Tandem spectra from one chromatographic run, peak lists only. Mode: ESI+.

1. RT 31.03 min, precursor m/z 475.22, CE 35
peak 213.09 I=8; peak 214.17 I=12; peak 287.10 I=100; peak 343.18 I=26; peak 373.25 I=8; peak 387.23 I=15; peak 401.25 I=8; peak 417.26 I=74

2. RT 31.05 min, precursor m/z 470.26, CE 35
peak 233.08 I=11; peak 250.90 I=25; peak 305.29 I=16; peak 306.04 I=16; peak 326.85 I=10; peak 328.98 I=16; peak 345.14 I=8; peak 347.15 I=13; peak 363.60 I=8; peak 364.73 I=100

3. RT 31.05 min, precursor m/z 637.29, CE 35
peak 605.22 I=100

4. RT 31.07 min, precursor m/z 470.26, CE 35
peak 231.00 I=18; peak 248.49 I=8; peak 249.19 I=21; peak 303.20 I=10; peak 303.96 I=22; peak 309.18 I=5; peak 327.18 I=23; peak 345.18 I=16; peak 362.82 I=100

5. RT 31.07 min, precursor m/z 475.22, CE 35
peak 213.12 I=9; peak 214.10 I=12; peak 287.06 I=100; peak 289.17 I=4; peak 343.19 I=27; peak 344.24 I=5; peak 373.30 I=8; peak 387.29 I=17; peak 401.24 I=7; peak 417.24 I=80

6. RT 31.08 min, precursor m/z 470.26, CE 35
peak 230.99 I=22; peak 249.15 I=16; peak 250.12 I=20; peak 304.07 I=21; peak 304.97 I=17; peak 328.19 I=26; peak 362.69 I=35; peak 363.83 I=100; peak 427.19 I=14; peak 453.12 I=20

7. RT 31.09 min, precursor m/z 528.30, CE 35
peak 288.98 I=40; peak 307.03 I=100; peak 385.20 I=21; peak 403.14 I=80; peak 437.01 I=24; peak 484.40 I=35; peak 493.12 I=60; peak 496.18 I=24; peak 510.12 I=24; peak 510.90 I=23

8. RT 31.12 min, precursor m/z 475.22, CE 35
peak 213.07 I=10; peak 214.01 I=9; peak 287.10 I=100; peak 343.20 I=27; peak 373.25 I=10; peak 387.23 I=15; peak 401.27 I=7; peak 417.31 I=84; peak 455.43 I=4; peak 457.39 I=7

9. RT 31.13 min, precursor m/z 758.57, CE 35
peak 414.88 I=28; peak 568.39 I=31; peak 596.12 I=37; peak 609.19 I=27; peak 622.61 I=30; peak 714.01 I=92; peak 715.49 I=44; peak 726.47 I=39; peak 738.51 I=45; peak 740.62 I=100

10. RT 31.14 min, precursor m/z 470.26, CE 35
peak 230.98 I=27; peak 248.44 I=13; peak 249.19 I=31; peak 303.23 I=29; peak 303.97 I=37; peak 327.05 I=39; peak 345.05 I=58; peak 362.28 I=30; peak 362.90 I=100; peak 451.34 I=17

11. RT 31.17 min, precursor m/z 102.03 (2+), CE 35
peak 59.89 I=100; peak 81.80 I=63; peak 85.99 I=7; peak 90.70 I=42

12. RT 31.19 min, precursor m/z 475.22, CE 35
peak 213.10 I=8; peak 214.11 I=12; peak 287.11 I=100; peak 343.20 I=27; peak 373.39 I=10; peak 387.29 I=15; peak 417.30 I=63

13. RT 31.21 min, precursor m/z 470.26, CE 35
peak 231.00 I=50; peak 248.97 I=41; peak 250.05 I=31; peak 304.00 I=63; peak 304.88 I=62; peak 328.19 I=47; peak 345.37 I=67; peak 346.14 I=78; peak 363.48 I=100; peak 364.18 I=33

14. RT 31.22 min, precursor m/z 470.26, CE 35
peak 204.97 I=10; peak 230.97 I=27; peak 248.99 I=40; peak 303.24 I=32; peak 304.00 I=46; peak 309.18 I=9; peak 320.99 I=7; peak 327.05 I=40; peak 345.06 I=91; peak 362.78 I=100

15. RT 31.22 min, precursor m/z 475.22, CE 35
peak 213.09 I=7; peak 214.07 I=11; peak 287.11 I=100; peak 343.19 I=24; peak 373.30 I=9; peak 387.21 I=11; peak 417.25 I=58

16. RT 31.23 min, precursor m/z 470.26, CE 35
peak 233.07 I=46; peak 251.09 I=62; peak 305.06 I=51; peak 305.98 I=73; peak 327.08 I=26; peak 329.01 I=52; peak 345.04 I=51; peak 347.13 I=98; peak 364.21 I=42; peak 364.94 I=100

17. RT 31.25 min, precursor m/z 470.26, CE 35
peak 230.98 I=32; peak 249.01 I=50; peak 303.13 I=27; peak 303.88 I=62; peak 309.23 I=11; peak 327.16 I=50; peak 344.46 I=13; peak 345.11 I=100; peak 362.25 I=13; peak 362.88 I=98

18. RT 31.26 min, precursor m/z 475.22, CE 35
peak 213.09 I=7; peak 214.00 I=13; peak 287.09 I=100; peak 343.21 I=28; peak 344.16 I=4; peak 373.39 I=9; peak 387.25 I=15; peak 417.25 I=64

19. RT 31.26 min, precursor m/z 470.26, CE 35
peak 231.02 I=25; peak 248.95 I=45; peak 250.02 I=25; peak 304.12 I=51; peak 304.99 I=46; peak 328.21 I=46; peak 344.97 I=32; peak 345.98 I=100; peak 362.89 I=37; peak 363.93 I=77

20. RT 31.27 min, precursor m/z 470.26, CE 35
peak 233.04 I=22; peak 250.00 I=16; peak 251.06 I=45; peak 305.09 I=35; peak 305.98 I=48; peak 329.16 I=29; peak 345.07 I=36; peak 346.44 I=22; peak 347.17 I=53; peak 364.70 I=100

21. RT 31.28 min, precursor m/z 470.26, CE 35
peak 204.80 I=10; peak 231.09 I=30; peak 248.98 I=44; peak 303.26 I=36; peak 304.00 I=56; peak 309.17 I=10; peak 327.04 I=41; peak 345.02 I=90; peak 362.81 I=100; peak 396.85 I=10

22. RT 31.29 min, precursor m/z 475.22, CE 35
peak 213.07 I=7; peak 214.10 I=12; peak 287.15 I=100; peak 343.20 I=26; peak 373.32 I=9; peak 387.18 I=14; peak 417.34 I=60

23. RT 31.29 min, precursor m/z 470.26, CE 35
peak 230.97 I=33; peak 248.96 I=61; peak 250.12 I=28; peak 303.99 I=51; peak 304.92 I=47; peak 328.10 I=47; peak 345.08 I=54; peak 346.18 I=100; peak 362.78 I=46; peak 363.89 I=88

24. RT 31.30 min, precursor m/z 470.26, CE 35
peak 233.06 I=39; peak 251.11 I=52; peak 305.11 I=48; peak 306.02 I=65; peak 327.04 I=29; peak 329.10 I=35; peak 345.01 I=44; peak 347.17 I=72; peak 364.14 I=23; peak 364.85 I=100

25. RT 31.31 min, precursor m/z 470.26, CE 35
peak 204.81 I=12; peak 231.01 I=32; peak 249.03 I=45; peak 303.23 I=32; peak 303.98 I=51; peak 309.14 I=11; peak 327.03 I=39; peak 345.07 I=100; peak 362.80 I=94; peak 396.75 I=12

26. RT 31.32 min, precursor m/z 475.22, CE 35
peak 213.07 I=8; peak 214.05 I=12; peak 287.14 I=100; peak 343.17 I=25; peak 373.29 I=9; peak 387.27 I=14; peak 417.30 I=56

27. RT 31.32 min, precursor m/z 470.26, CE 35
peak 230.98 I=24; peak 249.02 I=40; peak 303.54 I=34; peak 304.20 I=26; peak 304.95 I=41; peak 328.12 I=53; peak 345.03 I=34; peak 346.09 I=100; peak 362.82 I=34; peak 363.80 I=83

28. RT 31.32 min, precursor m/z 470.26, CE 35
peak 232.81 I=42; peak 251.13 I=47; peak 305.19 I=44; peak 305.99 I=65; peak 326.99 I=27; peak 329.09 I=25; peak 345.01 I=52; peak 346.30 I=22; peak 347.09 I=74; peak 364.79 I=100

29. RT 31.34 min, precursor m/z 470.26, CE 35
peak 205.00 I=11; peak 230.98 I=32; peak 248.05 I=9; peak 248.98 I=46; peak 303.28 I=35; peak 303.98 I=52; peak 309.21 I=9; peak 327.01 I=41; peak 345.00 I=100; peak 362.85 I=96

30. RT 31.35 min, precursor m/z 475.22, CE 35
peak 213.18 I=8; peak 214.15 I=12; peak 287.14 I=100; peak 343.17 I=26; peak 373.34 I=9; peak 387.26 I=13; peak 417.24 I=61

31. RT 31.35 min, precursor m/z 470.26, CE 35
peak 230.97 I=30; peak 248.89 I=42; peak 250.08 I=36; peak 303.90 I=53; peak 304.87 I=61; peak 328.16 I=53; peak 345.24 I=50; peak 346.10 I=84; peak 362.70 I=38; peak 363.81 I=100

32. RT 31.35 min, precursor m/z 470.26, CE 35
peak 233.06 I=22; peak 248.91 I=19; peak 251.06 I=45; peak 305.12 I=18; peak 305.93 I=57; peak 327.02 I=23; peak 329.13 I=29; peak 345.09 I=31; peak 347.14 I=71; peak 364.79 I=100

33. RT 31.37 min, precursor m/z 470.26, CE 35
peak 204.98 I=10; peak 231.05 I=29; peak 247.99 I=9; peak 249.00 I=39; peak 303.28 I=32; peak 303.99 I=48; peak 326.99 I=33; peak 344.99 I=100; peak 362.80 I=91; peak 396.94 I=10

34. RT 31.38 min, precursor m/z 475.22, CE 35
peak 213.24 I=8; peak 214.08 I=11; peak 287.13 I=100; peak 343.21 I=28; peak 373.30 I=10; peak 387.25 I=14; peak 417.27 I=63

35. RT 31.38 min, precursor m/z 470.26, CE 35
peak 232.04 I=28; peak 249.03 I=43; peak 250.08 I=26; peak 304.01 I=53; peak 304.89 I=59; peak 328.07 I=49; peak 345.11 I=43; peak 346.08 I=94; peak 362.73 I=36; peak 363.87 I=100

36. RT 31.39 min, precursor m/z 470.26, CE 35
peak 233.13 I=27; peak 250.96 I=44; peak 305.24 I=52; peak 306.01 I=42; peak 327.12 I=28; peak 329.09 I=28; peak 345.15 I=51; peak 346.97 I=74; peak 363.72 I=31; peak 364.82 I=100

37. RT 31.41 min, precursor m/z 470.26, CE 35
peak 231.03 I=46; peak 248.20 I=13; peak 249.02 I=55; peak 303.31 I=43; peak 304.04 I=59; peak 327.02 I=54; peak 344.44 I=17; peak 345.08 I=100; peak 362.22 I=18; peak 362.85 I=93

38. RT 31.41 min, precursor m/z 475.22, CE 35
peak 213.14 I=6; peak 214.10 I=14; peak 287.15 I=100; peak 343.15 I=26; peak 373.27 I=10; peak 387.27 I=13; peak 417.18 I=67

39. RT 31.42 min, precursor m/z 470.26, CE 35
peak 231.03 I=39; peak 250.06 I=42; peak 303.96 I=61; peak 304.89 I=58; peak 327.96 I=52; peak 345.16 I=52; peak 346.04 I=74; peak 362.73 I=51; peak 363.88 I=100; peak 453.40 I=41

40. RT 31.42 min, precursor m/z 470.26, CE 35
peak 233.20 I=25; peak 251.17 I=33; peak 305.16 I=47; peak 306.04 I=65; peak 329.15 I=58; peak 345.04 I=37; peak 347.17 I=78; peak 364.33 I=54; peak 364.95 I=100; peak 454.34 I=32

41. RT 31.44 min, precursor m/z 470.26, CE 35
peak 231.19 I=33; peak 248.12 I=10; peak 249.03 I=47; peak 303.31 I=35; peak 304.04 I=45; peak 309.24 I=15; peak 327.07 I=48; peak 345.10 I=91; peak 362.84 I=100; peak 378.89 I=9

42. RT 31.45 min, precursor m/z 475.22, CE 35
peak 213.12 I=9; peak 214.12 I=14; peak 287.15 I=100; peak 343.19 I=25; peak 373.28 I=8; peak 387.20 I=10; peak 417.32 I=67

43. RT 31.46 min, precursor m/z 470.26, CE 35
peak 231.10 I=33; peak 249.16 I=52; peak 304.00 I=39; peak 305.04 I=63; peak 328.20 I=52; peak 345.16 I=40; peak 346.11 I=91; peak 362.83 I=37; peak 363.93 I=100; peak 453.22 I=81

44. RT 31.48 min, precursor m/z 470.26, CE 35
peak 205.08 I=13; peak 230.96 I=37; peak 249.06 I=47; peak 303.28 I=34; peak 303.98 I=51; peak 327.03 I=46; peak 345.01 I=100; peak 362.76 I=95; peak 451.34 I=17; peak 453.22 I=14

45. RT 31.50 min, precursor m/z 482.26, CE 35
peak 217.07 I=15; peak 231.14 I=8; peak 334.97 I=8; peak 358.99 I=5; peak 377.01 I=6; peak 429.05 I=5; peak 446.01 I=10; peak 446.86 I=66; peak 464.01 I=22; peak 464.79 I=100

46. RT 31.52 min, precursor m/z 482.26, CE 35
peak 216.95 I=14; peak 230.97 I=6; peak 359.09 I=5; peak 376.99 I=8; peak 429.03 I=7; peak 446.22 I=15; peak 446.96 I=70; peak 464.02 I=17; peak 464.84 I=100

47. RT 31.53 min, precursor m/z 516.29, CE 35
peak 231.03 I=10; peak 249.10 I=30; peak 305.11 I=17; peak 317.05 I=6; peak 323.01 I=7; peak 335.06 I=4; peak 442.94 I=100; peak 497.45 I=13; peak 498.31 I=41; peak 498.97 I=62

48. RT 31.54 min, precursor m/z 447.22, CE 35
peak 216.96 I=22; peak 230.97 I=50; peak 311.29 I=16; peak 340.92 I=16; peak 358.63 I=16; peak 359.32 I=17; peak 389.31 I=27; peak 401.43 I=16; peak 428.62 I=16; peak 429.24 I=100

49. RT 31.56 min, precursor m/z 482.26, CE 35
peak 217.02 I=12; peak 231.17 I=7; peak 248.92 I=5; peak 359.10 I=6; peak 376.84 I=13; peak 428.79 I=10; peak 446.32 I=18; peak 446.97 I=76; peak 464.23 I=27; peak 464.89 I=100

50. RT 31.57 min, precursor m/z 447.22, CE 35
peak 171.23 I=20; peak 231.04 I=100; peak 323.25 I=19; peak 341.03 I=34; peak 359.12 I=37; peak 383.53 I=29; peak 384.42 I=16; peak 427.50 I=23; peak 428.70 I=42; peak 429.32 I=71

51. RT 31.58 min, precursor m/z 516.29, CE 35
peak 184.17 I=12; peak 231.05 I=11; peak 249.08 I=29; peak 305.18 I=22; peak 322.78 I=12; peak 442.32 I=10; peak 443.11 I=95; peak 495.19 I=9; peak 497.80 I=16; peak 498.73 I=100

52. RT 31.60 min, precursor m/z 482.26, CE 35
peak 217.01 I=13; peak 231.04 I=7; peak 249.14 I=4; peak 358.97 I=8; peak 376.92 I=10; peak 429.03 I=7; peak 446.25 I=15; peak 446.92 I=75; peak 464.24 I=29; peak 464.88 I=100

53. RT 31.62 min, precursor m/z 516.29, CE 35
peak 184.06 I=33; peak 230.96 I=10; peak 248.97 I=23; peak 305.02 I=9; peak 435.10 I=12; peak 442.97 I=100; peak 497.39 I=14; peak 498.27 I=49; peak 498.97 I=76; peak 504.12 I=9

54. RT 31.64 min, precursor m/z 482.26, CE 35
peak 216.97 I=8; peak 230.98 I=7; peak 359.16 I=5; peak 376.89 I=9; peak 428.74 I=7; peak 446.24 I=12; peak 446.95 I=69; peak 463.51 I=8; peak 464.20 I=12; peak 464.85 I=100

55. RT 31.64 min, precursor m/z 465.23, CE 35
peak 171.10 I=98; peak 172.15 I=13; peak 345.10 I=9; peak 405.40 I=18; peak 418.51 I=10; peak 429.28 I=12; peak 440.98 I=16; peak 445.12 I=16; peak 447.01 I=100; peak 456.25 I=12

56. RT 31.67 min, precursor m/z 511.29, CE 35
peak 186.07 I=13; peak 217.92 I=100; peak 219.13 I=8; peak 233.14 I=33; peak 275.22 I=9; peak 277.30 I=8; peak 289.28 I=15; peak 347.23 I=14; peak 363.33 I=11; peak 405.08 I=22

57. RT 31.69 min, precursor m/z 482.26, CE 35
peak 216.97 I=10; peak 230.95 I=8; peak 249.05 I=6; peak 335.12 I=6; peak 428.63 I=4; peak 446.85 I=54; peak 463.65 I=15; peak 464.80 I=100

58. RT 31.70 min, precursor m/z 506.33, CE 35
peak 326.60 I=28; peak 335.10 I=37; peak 370.07 I=18; peak 413.48 I=13; peak 427.99 I=11; peak 468.17 I=14; peak 474.28 I=17; peak 486.96 I=12; peak 488.26 I=85; peak 488.93 I=100

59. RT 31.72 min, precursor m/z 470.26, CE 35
peak 204.96 I=50; peak 231.09 I=74; peak 249.01 I=54; peak 303.20 I=76; peak 304.04 I=34; peak 327.06 I=47; peak 345.22 I=100; peak 361.14 I=31; peak 363.08 I=69; peak 379.05 I=32

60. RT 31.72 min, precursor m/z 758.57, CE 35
peak 496.40 I=61; peak 502.59 I=67; peak 597.46 I=47; peak 686.88 I=65; peak 701.58 I=47; peak 712.46 I=46; peak 714.51 I=75; peak 715.54 I=48; peak 738.44 I=82; peak 740.87 I=100

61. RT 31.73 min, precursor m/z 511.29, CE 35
peak 186.09 I=15; peak 203.09 I=16; peak 217.98 I=100; peak 233.04 I=33; peak 261.13 I=11; peak 277.20 I=11; peak 289.21 I=24; peak 347.31 I=16; peak 363.31 I=19; peak 405.22 I=26

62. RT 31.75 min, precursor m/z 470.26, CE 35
peak 204.99 I=78; peak 231.09 I=66; peak 248.96 I=54; peak 303.08 I=72; peak 304.01 I=31; peak 327.09 I=22; peak 345.02 I=100; peak 361.11 I=33; peak 362.97 I=94; peak 379.18 I=45

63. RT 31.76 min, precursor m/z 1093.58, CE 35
peak 451.80 I=55; peak 534.56 I=51; peak 639.29 I=44; peak 652.75 I=82; peak 672.53 I=46; peak 710.42 I=41; peak 781.16 I=51; peak 963.00 I=74; peak 1004.69 I=100; peak 1071.74 I=71

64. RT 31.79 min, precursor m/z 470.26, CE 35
peak 204.99 I=76; peak 231.09 I=59; peak 249.06 I=39; peak 303.14 I=66; peak 303.97 I=23; peak 345.07 I=100; peak 361.06 I=26; peak 362.77 I=92; peak 379.09 I=38; peak 452.67 I=28

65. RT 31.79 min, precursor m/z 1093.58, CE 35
peak 755.82 I=45; peak 760.35 I=37; peak 828.05 I=53; peak 847.62 I=40; peak 940.88 I=73; peak 947.19 I=54; peak 961.50 I=81; peak 1007.93 I=100; peak 1057.18 I=89; peak 1075.05 I=66

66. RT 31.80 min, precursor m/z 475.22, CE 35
peak 212.79 I=7; peak 241.14 I=4; peak 287.14 I=8; peak 343.32 I=24; peak 387.32 I=10; peak 401.26 I=5; peak 417.30 I=100

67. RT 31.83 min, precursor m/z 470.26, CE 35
peak 204.91 I=75; peak 231.14 I=35; peak 248.98 I=35; peak 303.07 I=56; peak 304.02 I=13; peak 345.11 I=89; peak 361.08 I=25; peak 362.78 I=100; peak 379.03 I=40; peak 396.94 I=18

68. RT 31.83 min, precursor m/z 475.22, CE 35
peak 212.80 I=5; peak 287.09 I=8; peak 343.23 I=24; peak 387.19 I=13; peak 401.25 I=8; peak 417.30 I=100

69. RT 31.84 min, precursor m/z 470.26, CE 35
peak 206.06 I=38; peak 231.12 I=41; peak 303.25 I=38; peak 345.39 I=42; peak 346.10 I=58; peak 362.83 I=41; peak 363.88 I=100; peak 397.40 I=52; peak 451.42 I=36; peak 453.18 I=95

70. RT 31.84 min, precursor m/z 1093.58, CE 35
peak 545.37 I=47; peak 650.01 I=41; peak 658.77 I=46; peak 756.86 I=58; peak 844.74 I=45; peak 942.50 I=51; peak 960.85 I=100; peak 1018.53 I=61; peak 1072.69 I=41; peak 1074.79 I=87

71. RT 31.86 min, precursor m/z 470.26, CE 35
peak 205.04 I=50; peak 231.05 I=40; peak 249.13 I=23; peak 303.15 I=58; peak 344.98 I=79; peak 361.02 I=25; peak 362.17 I=18; peak 362.85 I=100; peak 378.95 I=42; peak 396.92 I=19

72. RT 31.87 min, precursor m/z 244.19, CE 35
peak 226.22 I=100

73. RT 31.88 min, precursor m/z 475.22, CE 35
peak 287.19 I=6; peak 343.15 I=25; peak 387.26 I=10; peak 401.22 I=9; peak 417.27 I=100

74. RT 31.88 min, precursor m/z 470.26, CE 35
peak 304.23 I=22; peak 327.48 I=23; peak 345.89 I=21; peak 363.06 I=23; peak 363.89 I=60; peak 379.13 I=22; peak 380.07 I=34; peak 397.21 I=21; peak 427.34 I=19; peak 453.38 I=100

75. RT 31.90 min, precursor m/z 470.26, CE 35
peak 205.07 I=32; peak 231.13 I=24; peak 249.11 I=19; peak 303.10 I=32; peak 327.20 I=13; peak 344.99 I=60; peak 361.16 I=19; peak 362.72 I=100; peak 378.94 I=34; peak 453.07 I=18

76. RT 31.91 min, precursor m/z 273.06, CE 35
peak 121.11 I=7; peak 147.07 I=5; peak 153.02 I=50; peak 227.14 I=11; peak 230.20 I=8; peak 231.18 I=21; peak 232.13 I=9; peak 243.30 I=5; peak 255.23 I=10; peak 273.14 I=100

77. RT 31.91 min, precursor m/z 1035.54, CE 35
peak 702.23 I=63; peak 728.05 I=36; peak 741.45 I=82; peak 865.39 I=44; peak 949.64 I=47; peak 951.28 I=45; peak 972.54 I=40; peak 975.44 I=33; peak 990.92 I=100; peak 996.16 I=37

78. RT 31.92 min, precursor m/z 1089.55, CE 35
peak 419.75 I=33; peak 677.22 I=48; peak 686.13 I=33; peak 747.24 I=40; peak 749.85 I=38; peak 780.52 I=70; peak 815.77 I=37; peak 943.56 I=50; peak 1001.80 I=36; peak 1044.97 I=100

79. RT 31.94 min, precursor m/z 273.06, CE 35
peak 153.08 I=34; peak 187.22 I=7; peak 196.27 I=8; peak 227.20 I=9; peak 230.18 I=7; peak 231.18 I=18; peak 232.22 I=7; peak 252.18 I=25; peak 255.24 I=9; peak 273.14 I=100

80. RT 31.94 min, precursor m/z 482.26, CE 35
peak 216.97 I=8; peak 376.55 I=4; peak 428.97 I=7; peak 446.43 I=20; peak 447.09 I=52; peak 463.87 I=12; peak 464.90 I=100

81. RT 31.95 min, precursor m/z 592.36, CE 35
peak 271.29 I=60; peak 289.33 I=100; peak 308.76 I=31; peak 309.37 I=61; peak 403.22 I=34; peak 511.19 I=45; peak 548.31 I=24; peak 572.29 I=44; peak 574.16 I=36; peak 576.07 I=30

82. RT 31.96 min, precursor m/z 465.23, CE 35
peak 171.11 I=79; peak 172.20 I=21; peak 291.25 I=19; peak 361.40 I=13; peak 405.21 I=20; peak 419.40 I=12; peak 421.48 I=15; peak 445.33 I=38; peak 446.47 I=64; peak 447.10 I=100

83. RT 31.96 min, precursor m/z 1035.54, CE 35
peak 370.59 I=20; peak 423.09 I=32; peak 530.76 I=66; peak 667.72 I=32; peak 673.03 I=51; peak 750.34 I=25; peak 889.69 I=28; peak 966.97 I=26; peak 1006.97 I=55; peak 1017.24 I=100

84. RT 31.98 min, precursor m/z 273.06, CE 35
peak 146.99 I=5; peak 153.02 I=29; peak 187.10 I=5; peak 196.24 I=5; peak 227.25 I=8; peak 231.21 I=18; peak 232.12 I=4; peak 252.18 I=45; peak 255.26 I=10; peak 273.09 I=100

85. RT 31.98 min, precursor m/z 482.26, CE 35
peak 216.97 I=10; peak 358.68 I=4; peak 376.74 I=7; peak 428.80 I=8; peak 446.19 I=16; peak 446.96 I=72; peak 464.14 I=23; peak 464.85 I=100

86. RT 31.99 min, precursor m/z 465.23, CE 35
peak 171.23 I=69; peak 172.24 I=18; peak 217.10 I=23; peak 383.32 I=15; peak 407.25 I=15; peak 419.12 I=15; peak 429.05 I=20; peak 445.13 I=21; peak 446.57 I=63; peak 447.30 I=100

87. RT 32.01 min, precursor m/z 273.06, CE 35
peak 121.07 I=4; peak 146.99 I=5; peak 153.06 I=26; peak 227.15 I=9; peak 230.21 I=9; peak 231.16 I=15; peak 252.32 I=20; peak 254.12 I=5; peak 255.14 I=15; peak 273.10 I=100

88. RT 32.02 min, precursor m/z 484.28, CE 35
peak 231.15 I=17; peak 248.92 I=100; peak 282.08 I=37; peak 284.16 I=15; peak 304.73 I=11; peak 466.85 I=5

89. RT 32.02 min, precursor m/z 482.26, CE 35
peak 216.92 I=12; peak 231.01 I=7; peak 428.27 I=4; peak 428.99 I=5; peak 446.96 I=56; peak 462.36 I=5; peak 463.48 I=10; peak 464.78 I=100

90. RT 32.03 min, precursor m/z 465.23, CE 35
peak 171.19 I=88; peak 172.23 I=15; peak 291.31 I=13; peak 351.48 I=12; peak 405.31 I=12; peak 407.26 I=16; peak 421.31 I=37; peak 445.47 I=15; peak 446.98 I=100; peak 448.10 I=16

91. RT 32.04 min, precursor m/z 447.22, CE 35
peak 171.20 I=21; peak 271.08 I=17; peak 359.25 I=16; peak 361.09 I=40; peak 371.27 I=14; peak 389.48 I=19; peak 401.22 I=37; peak 403.34 I=54; peak 427.44 I=23; peak 429.19 I=100

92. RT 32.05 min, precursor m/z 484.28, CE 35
peak 230.97 I=21; peak 248.97 I=100; peak 282.14 I=35; peak 284.08 I=13; peak 304.84 I=9; peak 392.57 I=5

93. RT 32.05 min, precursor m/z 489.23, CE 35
peak 287.10 I=100; peak 357.18 I=14; peak 387.23 I=5; peak 401.26 I=9; peak 431.26 I=37

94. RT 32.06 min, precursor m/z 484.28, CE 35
peak 230.91 I=15; peak 232.12 I=11; peak 248.97 I=100; peak 250.04 I=64; peak 282.02 I=32; peak 283.12 I=24; peak 284.06 I=12; peak 285.17 I=7; peak 304.69 I=7; peak 305.79 I=7

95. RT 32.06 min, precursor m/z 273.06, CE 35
peak 147.10 I=5; peak 153.03 I=51; peak 187.18 I=5; peak 213.06 I=5; peak 227.09 I=6; peak 230.20 I=7; peak 231.21 I=23; peak 243.16 I=7; peak 255.22 I=6; peak 273.08 I=100

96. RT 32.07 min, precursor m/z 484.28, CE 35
peak 231.00 I=8; peak 232.99 I=20; peak 248.43 I=5; peak 249.03 I=32; peak 249.99 I=20; peak 251.03 I=100; peak 283.21 I=9; peak 284.14 I=41; peak 286.13 I=15; peak 306.92 I=7

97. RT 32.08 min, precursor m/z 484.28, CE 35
peak 231.08 I=17; peak 248.94 I=100; peak 282.07 I=32; peak 284.15 I=12; peak 304.91 I=8

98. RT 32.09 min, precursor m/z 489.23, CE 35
peak 287.12 I=100; peak 357.16 I=16; peak 387.38 I=6; peak 401.30 I=10; peak 431.22 I=40

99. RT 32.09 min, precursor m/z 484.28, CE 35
peak 231.01 I=15; peak 232.14 I=5; peak 248.96 I=100; peak 250.09 I=22; peak 282.08 I=25; peak 283.09 I=9; peak 284.16 I=11; peak 304.80 I=7; peak 392.82 I=5

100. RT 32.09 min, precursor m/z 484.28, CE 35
peak 230.96 I=11; peak 233.07 I=19; peak 248.98 I=39; peak 250.16 I=25; peak 251.01 I=100; peak 282.03 I=6; peak 283.02 I=6; peak 284.13 I=45; peak 286.18 I=18; peak 306.78 I=6

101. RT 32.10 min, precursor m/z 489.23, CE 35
peak 287.12 I=100; peak 288.13 I=60; peak 357.19 I=9; peak 358.17 I=13; peak 388.31 I=6; peak 401.21 I=5; peak 402.31 I=10; peak 431.31 I=15; peak 432.30 I=43

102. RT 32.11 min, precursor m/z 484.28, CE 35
peak 230.96 I=21; peak 248.90 I=100; peak 282.05 I=34; peak 284.18 I=12; peak 304.77 I=9; peak 392.53 I=5

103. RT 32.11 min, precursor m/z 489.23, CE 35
peak 287.15 I=100; peak 357.20 I=15; peak 387.40 I=4; peak 401.21 I=9; peak 431.30 I=40

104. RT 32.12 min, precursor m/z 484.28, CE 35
peak 230.96 I=17; peak 249.00 I=100; peak 250.00 I=6; peak 282.11 I=31; peak 284.07 I=13; peak 304.85 I=13; peak 392.46 I=5

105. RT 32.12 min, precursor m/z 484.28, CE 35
peak 231.21 I=9; peak 232.20 I=7; peak 233.11 I=18; peak 248.99 I=38; peak 250.26 I=29; peak 251.12 I=100; peak 283.08 I=7; peak 284.08 I=52; peak 286.22 I=17; peak 306.81 I=9

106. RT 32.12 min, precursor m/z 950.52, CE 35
peak 570.10 I=82; peak 681.37 I=59; peak 715.41 I=54; peak 805.59 I=52; peak 835.64 I=60; peak 889.61 I=89; peak 890.60 I=61; peak 902.84 I=42; peak 906.65 I=77; peak 930.66 I=100

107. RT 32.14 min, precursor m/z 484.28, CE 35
peak 230.92 I=16; peak 248.90 I=100; peak 282.03 I=31; peak 284.11 I=12; peak 304.87 I=9

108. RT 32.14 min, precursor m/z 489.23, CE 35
peak 287.12 I=100; peak 357.23 I=14; peak 387.28 I=6; peak 401.21 I=9; peak 431.24 I=39

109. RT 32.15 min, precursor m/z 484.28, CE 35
peak 230.97 I=22; peak 232.12 I=16; peak 248.95 I=100; peak 249.97 I=61; peak 266.46 I=7; peak 282.15 I=33; peak 283.11 I=23; peak 284.06 I=12; peak 285.06 I=12; peak 305.76 I=8

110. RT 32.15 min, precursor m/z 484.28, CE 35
peak 231.11 I=8; peak 233.03 I=18; peak 248.97 I=40; peak 250.14 I=27; peak 251.10 I=100; peak 282.09 I=5; peak 283.31 I=9; peak 284.13 I=45; peak 286.17 I=14; peak 307.00 I=8

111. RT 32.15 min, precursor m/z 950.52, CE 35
peak 542.17 I=52; peak 556.17 I=30; peak 679.80 I=75; peak 690.64 I=50; peak 695.32 I=92; peak 827.86 I=43; peak 834.16 I=97; peak 862.62 I=75; peak 930.83 I=40; peak 932.33 I=100

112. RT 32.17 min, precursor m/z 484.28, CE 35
peak 231.07 I=17; peak 248.96 I=100; peak 282.13 I=38; peak 284.12 I=13; peak 304.81 I=11; peak 392.61 I=5

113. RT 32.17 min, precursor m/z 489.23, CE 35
peak 287.09 I=100; peak 357.22 I=15; peak 387.40 I=5; peak 401.27 I=9; peak 431.32 I=40

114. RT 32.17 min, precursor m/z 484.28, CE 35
peak 231.01 I=21; peak 232.10 I=15; peak 248.39 I=14; peak 249.02 I=100; peak 249.97 I=64; peak 282.06 I=32; peak 283.16 I=29; peak 284.02 I=10; peak 285.10 I=9; peak 305.77 I=9

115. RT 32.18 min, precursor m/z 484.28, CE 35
peak 230.97 I=8; peak 232.22 I=6; peak 233.03 I=17; peak 248.97 I=33; peak 250.12 I=24; peak 251.06 I=100; peak 283.22 I=6; peak 284.09 I=42; peak 286.10 I=14; peak 306.62 I=8

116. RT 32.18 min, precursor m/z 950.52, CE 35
peak 526.93 I=76; peak 536.64 I=51; peak 551.51 I=50; peak 628.44 I=51; peak 671.50 I=100; peak 780.56 I=56; peak 804.48 I=55; peak 862.32 I=55; peak 915.77 I=91; peak 931.92 I=100

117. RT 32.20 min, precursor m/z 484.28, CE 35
peak 231.12 I=15; peak 248.92 I=100; peak 266.44 I=5; peak 282.06 I=29; peak 284.09 I=11; peak 304.92 I=8; peak 392.69 I=4

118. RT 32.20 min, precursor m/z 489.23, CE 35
peak 287.08 I=100; peak 357.20 I=14; peak 387.27 I=5; peak 401.32 I=10; peak 431.26 I=40

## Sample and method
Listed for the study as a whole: Medicago truncatula, blank sample
Mass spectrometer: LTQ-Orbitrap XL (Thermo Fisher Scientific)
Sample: cultivar: Jemalong A17; organism: Medicago truncatula; treatment: 18O-labeled
Dataset: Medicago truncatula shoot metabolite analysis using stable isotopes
